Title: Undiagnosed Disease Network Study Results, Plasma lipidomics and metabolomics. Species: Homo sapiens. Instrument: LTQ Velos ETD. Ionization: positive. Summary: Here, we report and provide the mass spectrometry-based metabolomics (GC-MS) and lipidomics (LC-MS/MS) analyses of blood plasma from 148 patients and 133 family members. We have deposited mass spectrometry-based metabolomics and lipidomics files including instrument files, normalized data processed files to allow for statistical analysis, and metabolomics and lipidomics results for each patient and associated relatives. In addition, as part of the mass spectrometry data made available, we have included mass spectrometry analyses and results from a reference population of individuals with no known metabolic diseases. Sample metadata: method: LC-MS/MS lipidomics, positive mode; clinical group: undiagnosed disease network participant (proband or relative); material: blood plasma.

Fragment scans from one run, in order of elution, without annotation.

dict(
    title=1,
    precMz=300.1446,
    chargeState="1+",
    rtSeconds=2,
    mz=[167.934,227.096,241.119,242.022,257.932,266.088,268.338,282.074,283.259,291.270],
    ab=[1429,555,1339,1185,677,527,668,10000,7793,1004]
)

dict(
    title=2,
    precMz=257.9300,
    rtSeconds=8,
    mz=[165.085,187.179,196.145,197.060,198.038,216.822,229.146,239.085,240.100,241.113],
    ab=[1298,2234,1222,1803,1475,5742,1165,1868,4309,10000]
)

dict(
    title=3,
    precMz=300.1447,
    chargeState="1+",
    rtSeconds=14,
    mz=[155.168,168.040,186.180,201.092,240.162,241.217,255.285,265.205,282.149,283.145],
    ab=[740,954,564,759,1146,1899,1165,862,4758,10000]
)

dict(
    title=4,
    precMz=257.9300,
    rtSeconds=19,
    mz=[99.020,135.058,186.021,195.787,216.974,222.745,239.216,240.291,241.232,242.255],
    ab=[2100,1124,1346,2054,2683,3083,2544,3987,10000,1265]
)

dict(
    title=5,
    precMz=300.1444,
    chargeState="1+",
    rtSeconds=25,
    mz=[155.177,168.158,196.145,205.114,221.959,237.988,242.155,255.125,265.221,283.212],
    ab=[1015,1060,1132,1239,1075,956,1462,1761,1755,10000]
)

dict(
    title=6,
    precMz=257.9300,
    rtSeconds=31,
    mz=[104.138,147.102,167.923,198.062,213.170,229.089,235.066,239.166,240.215,241.111],
    ab=[2126,3564,1770,2656,1812,1857,2084,7539,7524,10000]
)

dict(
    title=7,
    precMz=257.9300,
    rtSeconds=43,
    mz=[99.014,101.056,165.888,191.138,230.222,234.943,239.093,240.244,241.060,241.730],
    ab=[1213,1168,1566,1227,2295,1742,1081,4434,10000,2595]
)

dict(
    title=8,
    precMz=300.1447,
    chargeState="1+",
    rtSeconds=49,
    mz=[137.026,200.237,210.774,241.110,256.138,258.275,264.240,264.923,282.283,283.163],
    ab=[716,848,933,578,2014,514,553,594,4880,10000]
)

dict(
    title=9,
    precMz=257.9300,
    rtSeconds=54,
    mz=[81.080,99.071,103.115,116.981,214.145,215.241,217.045,234.841,239.200,241.165],
    ab=[2101,3052,2952,2085,6616,2798,10000,3098,5825,8208]
)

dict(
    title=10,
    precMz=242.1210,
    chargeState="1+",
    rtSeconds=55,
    mz=[100.085,142.058,160.829,171.140,181.990,196.197,197.082,200.881,224.223,225.144],
    ab=[1644,1846,1177,2488,10000,1510,2229,4539,6514,6426]
)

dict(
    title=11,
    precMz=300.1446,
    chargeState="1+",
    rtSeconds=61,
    mz=[102.088,139.037,201.091,242.263,245.278,249.181,255.316,256.240,258.251,283.184],
    ab=[754,1232,602,662,621,809,607,1544,1002,10000]
)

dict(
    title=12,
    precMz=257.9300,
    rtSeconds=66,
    mz=[141.011,143.185,183.109,188.181,196.945,215.120,217.036,223.114,240.212,241.195],
    ab=[1056,1512,3909,1290,1653,1366,2659,1675,10000,9492]
)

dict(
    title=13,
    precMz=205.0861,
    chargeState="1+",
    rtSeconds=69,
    mz=[103.080,104.070,129.126,138.993,153.133,163.112,164.181,178.961,205.086],
    ab=[518,887,595,944,565,875,706,697,10000]
)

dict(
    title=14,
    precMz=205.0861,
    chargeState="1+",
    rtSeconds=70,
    mz=[104.115,105.118,121.106,149.133,163.132,163.926,165.159,187.167,188.163],
    ab=[646,1499,486,10000,1370,329,1416,710,758]
)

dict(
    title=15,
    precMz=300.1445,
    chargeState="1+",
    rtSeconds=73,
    mz=[81.058,105.927,126.045,167.870,212.109,222.147,226.182,255.127,282.129,283.141],
    ab=[910,1426,1210,1223,1517,911,945,1815,3684,10000]
)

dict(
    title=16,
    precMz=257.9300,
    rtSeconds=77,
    mz=[117.040,128.975,140.935,182.142,212.091,216.126,216.993,239.101,240.105,241.214],
    ab=[2058,1263,1432,1425,2015,2842,3091,5347,8872,10000]
)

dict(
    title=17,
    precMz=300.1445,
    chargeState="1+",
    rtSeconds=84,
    mz=[113.965,218.101,229.054,241.221,247.147,254.172,255.247,265.094,282.150,283.102],
    ab=[1024,676,1947,807,731,1377,2798,1372,3159,10000]
)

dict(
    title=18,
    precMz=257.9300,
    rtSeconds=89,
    mz=[98.996,142.054,207.120,215.022,216.208,216.993,229.182,238.748,240.058,241.179],
    ab=[1476,1763,1333,1604,1544,5229,1215,2064,10000,8027]
)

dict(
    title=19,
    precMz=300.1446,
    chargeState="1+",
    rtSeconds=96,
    mz=[142.880,159.101,164.966,202.117,212.177,216.170,218.074,259.322,272.209,283.240],
    ab=[1467,1157,1768,1176,1771,2096,799,829,1683,10000]
)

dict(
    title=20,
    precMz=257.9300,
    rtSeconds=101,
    mz=[99.041,112.081,122.060,144.910,185.043,198.064,215.065,216.887,240.253,241.187],
    ab=[3118,1948,1462,1493,1284,2104,2253,9414,1803,10000]
)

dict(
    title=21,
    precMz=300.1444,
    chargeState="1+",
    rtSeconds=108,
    mz=[115.130,123.033,183.074,197.987,240.929,243.011,258.167,262.933,282.288,283.203],
    ab=[745,714,767,684,1031,2507,699,1199,9331,10000]
)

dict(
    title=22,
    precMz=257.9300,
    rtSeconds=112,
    mz=[97.029,99.111,103.131,184.027,196.138,197.018,198.234,217.785,240.011,241.125],
    ab=[862,928,1260,1865,980,2576,1010,1622,10000,8232]
)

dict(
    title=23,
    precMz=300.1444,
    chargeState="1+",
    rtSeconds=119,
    mz=[142.959,200.043,240.907,241.876,254.177,256.874,258.090,263.995,282.090,283.103],
    ab=[941,860,944,1061,2000,908,753,681,10000,6504]
)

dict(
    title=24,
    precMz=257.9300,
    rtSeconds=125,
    mz=[99.130,117.120,189.187,197.155,200.971,216.882,226.242,239.142,240.264,241.235],
    ab=[1637,1531,978,1136,1094,5254,1294,2615,10000,6675]
)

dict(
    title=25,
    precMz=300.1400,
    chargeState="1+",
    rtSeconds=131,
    mz=[189.172,239.990,254.135,258.243,264.313,265.282,280.845,282.150,283.207,285.126],
    ab=[1023,967,2532,1339,1227,1606,864,6753,10000,1202]
)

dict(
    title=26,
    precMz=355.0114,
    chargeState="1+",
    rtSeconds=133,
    mz=[255.001,256.941,281.315,299.343,309.321,310.327,323.145,336.391,337.175,338.307],
    ab=[1512,2688,2678,2095,2988,2842,2283,2795,10000,1208]
)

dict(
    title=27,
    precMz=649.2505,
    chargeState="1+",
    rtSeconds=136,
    mz=[191.118,255.113,299.139,301.118,315.098,325.118,326.126,427.150,429.166,513.214],
    ab=[334,350,10000,1187,417,1027,627,465,481,455]
)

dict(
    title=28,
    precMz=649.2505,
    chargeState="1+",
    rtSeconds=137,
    mz=[299.100,301.106,331.106,427.113,428.101,429.208,445.123,513.178,531.157,631.168],
    ab=[10000,624,737,694,983,969,1827,1334,1631,6343]
)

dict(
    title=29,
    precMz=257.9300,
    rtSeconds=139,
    mz=[104.026,117.053,182.992,211.190,212.210,223.153,230.024,239.063,240.212,241.136],
    ab=[10000,1025,435,1234,432,371,421,1340,2312,2067]
)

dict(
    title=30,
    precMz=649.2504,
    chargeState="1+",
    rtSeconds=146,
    mz=[299.098,301.202,427.139,428.134,429.237,445.106,471.084,513.262,531.224,631.158],
    ab=[10000,1514,1761,1912,1010,1522,1003,1086,1126,5200]
)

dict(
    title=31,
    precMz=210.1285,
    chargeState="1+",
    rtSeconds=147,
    mz=[148.106,149.079,150.085,151.092,163.117,164.123,191.090,192.096,193.102],
    ab=[281,480,1617,728,312,319,2715,10000,4585]
)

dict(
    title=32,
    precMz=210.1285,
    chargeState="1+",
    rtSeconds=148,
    mz=[191.078,192.104,193.112],
    ab=[2629,10000,4937]
)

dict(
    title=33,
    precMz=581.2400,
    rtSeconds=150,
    mz=[253.097,283.109,295.108,297.123,402.184,508.210,522.226,537.250,563.230,581.236],
    ab=[1364,405,2178,1317,376,1092,1273,1829,489,10000]
)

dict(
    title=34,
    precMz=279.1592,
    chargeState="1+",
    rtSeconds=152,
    mz=[149.023],
    ab=[10000]
)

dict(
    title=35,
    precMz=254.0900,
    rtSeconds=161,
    mz=[128.954,149.101,150.085,157.061,204.107,219.107,236.134,237.118,254.093],
    ab=[51,1671,198,156,330,421,479,366,10000]
)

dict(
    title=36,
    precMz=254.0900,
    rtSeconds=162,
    mz=[149.073,150.061,156.935,172.043,195.181,213.025,219.118,222.110,236.089,237.080],
    ab=[6899,704,809,599,597,919,3879,1483,5698,10000]
)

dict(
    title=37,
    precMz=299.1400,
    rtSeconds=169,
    mz=[111.019,155.048,199.107,213.026,217.078,241.217,255.172,267.149,271.090,281.003],
    ab=[1141,1155,1636,1182,2245,1138,10000,1136,4524,9248]
)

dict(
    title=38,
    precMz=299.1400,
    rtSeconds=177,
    mz=[117.020,125.000,227.148,253.126,255.161,258.168,263.130,271.164,281.081,282.309],
    ab=[1109,1097,1978,3401,3606,2988,1908,2028,10000,1954]
)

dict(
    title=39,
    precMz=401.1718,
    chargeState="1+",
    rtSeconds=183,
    mz=[299.123,300.176,304.176,305.144,341.006,354.715,365.378,382.320,383.262,384.221],
    ab=[993,1281,5576,951,1063,853,1910,1975,10000,1139]
)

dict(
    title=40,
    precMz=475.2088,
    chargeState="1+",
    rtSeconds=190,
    mz=[374.188,376.873,387.141,388.259,415.178,416.427,445.129,446.135,457.194,458.252],
    ab=[543,1547,3113,529,1124,531,2734,450,10000,1658]
)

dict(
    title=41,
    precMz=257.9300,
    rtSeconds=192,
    mz=[155.090,160.157,183.027,197.097,198.009,215.171,229.088,239.149,240.104,241.047],
    ab=[4526,2452,4360,5737,6548,2522,10000,3984,9170,6680]
)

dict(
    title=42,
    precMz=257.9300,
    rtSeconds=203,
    mz=[85.022,86.079,155.130,160.111,185.794,187.869,197.188,216.936,240.191,241.212],
    ab=[10000,1820,2744,1710,1385,1483,1943,2834,4924,4705]
)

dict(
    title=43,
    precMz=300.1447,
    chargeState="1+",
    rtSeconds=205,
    mz=[99.059,123.057,168.163,241.156,242.044,255.097,257.043,269.944,282.227,283.080],
    ab=[893,991,463,1324,516,416,503,403,2462,10000]
)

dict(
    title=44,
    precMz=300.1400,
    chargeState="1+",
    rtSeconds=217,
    mz=[106.060,151.048,187.210,247.288,254.014,264.295,270.122,272.204,282.297,283.215],
    ab=[1155,358,781,394,771,390,842,1431,3372,10000]
)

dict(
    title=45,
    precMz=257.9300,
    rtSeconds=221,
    mz=[104.095,158.141,173.033,196.170,201.174,216.879,226.014,239.245,240.154,241.128],
    ab=[2542,2617,2493,2092,1720,7373,1699,7007,10000,4395]
)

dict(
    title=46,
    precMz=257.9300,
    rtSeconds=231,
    mz=[158.044,175.214,179.154,213.119,216.976,226.203,230.157,234.896,240.261,241.253],
    ab=[452,483,553,421,704,10000,640,421,2812,2637]
)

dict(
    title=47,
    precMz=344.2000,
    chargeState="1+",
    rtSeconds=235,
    mz=[85.017,102.088,183.119,241.286,283.314,284.220,285.177,286.175,326.243,327.151],
    ab=[1564,591,732,523,568,1181,10000,284,606,1708]
)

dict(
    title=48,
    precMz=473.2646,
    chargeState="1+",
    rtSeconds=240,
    mz=[306.987,371.200,377.247,413.252,419.412,427.522,431.865,437.344,455.250,456.291],
    ab=[927,1016,764,768,835,769,677,4246,10000,986]
)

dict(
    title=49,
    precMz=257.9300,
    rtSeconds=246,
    mz=[125.068,155.060,175.090,197.221,201.130,216.927,230.132,239.143,240.294,241.155],
    ab=[1991,1641,2058,1825,4153,10000,3201,6099,8833,9883]
)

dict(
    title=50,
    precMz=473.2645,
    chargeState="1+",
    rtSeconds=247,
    mz=[237.130,371.051,388.108,412.786,415.152,417.354,437.250,454.555,455.238,456.210],
    ab=[1274,1343,1349,2303,3845,2913,2278,3484,10000,1307]
)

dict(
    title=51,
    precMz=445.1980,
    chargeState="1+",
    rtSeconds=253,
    mz=[142.087,304.120,413.172,445.199],
    ab=[1923,763,10000,8516]
)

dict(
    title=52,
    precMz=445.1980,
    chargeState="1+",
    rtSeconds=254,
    mz=[271.208,409.149,413.112,414.139,427.284,429.005,436.775],
    ab=[234,688,10000,861,2323,1179,370]
)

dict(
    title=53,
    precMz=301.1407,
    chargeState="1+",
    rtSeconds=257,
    mz=[106.065,240.233,245.079,301.143],
    ab=[72,2491,88,10000]
)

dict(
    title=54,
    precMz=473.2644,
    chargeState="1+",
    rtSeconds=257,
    mz=[102.091,208.219,296.717,306.853,357.148,371.163,393.800,432.670,437.342,455.351],
    ab=[1328,1099,1241,3699,4813,10000,1697,1155,2299,4659]
)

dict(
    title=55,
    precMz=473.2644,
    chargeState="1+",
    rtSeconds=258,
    mz=[306.992,357.170,371.225,413.135,415.062,417.194,427.308,437.312,455.284,456.318],
    ab=[1824,1163,2966,1598,1614,1663,1309,6812,10000,1165]
)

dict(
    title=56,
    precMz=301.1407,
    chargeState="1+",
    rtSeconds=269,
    mz=[106.065,240.233,245.080,301.143],
    ab=[77,2120,87,10000]
)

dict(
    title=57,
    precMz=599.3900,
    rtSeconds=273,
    mz=[166.127,184.105,216.058,298.159,302.174,385.285,459.230,467.307,499.263,581.177],
    ab=[559,5518,3989,10000,1930,2382,594,2021,6567,376]
)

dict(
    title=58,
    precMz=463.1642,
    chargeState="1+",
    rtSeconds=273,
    mz=[142.948,147.117,164.929,177.031,275.008,284.871,343.132,351.040,407.102,463.164],
    ab=[450,484,258,346,3525,424,1512,3569,10000,2480]
)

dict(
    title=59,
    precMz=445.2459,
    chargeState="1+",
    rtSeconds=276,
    mz=[164.981,385.198,386.971,399.384,403.115,409.314,426.469,427.317,428.947,436.751],
    ab=[578,1458,1158,948,732,3213,1010,10000,7910,1108]
)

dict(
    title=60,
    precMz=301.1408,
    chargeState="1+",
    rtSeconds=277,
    mz=[240.233,301.143],
    ab=[1926,10000]
)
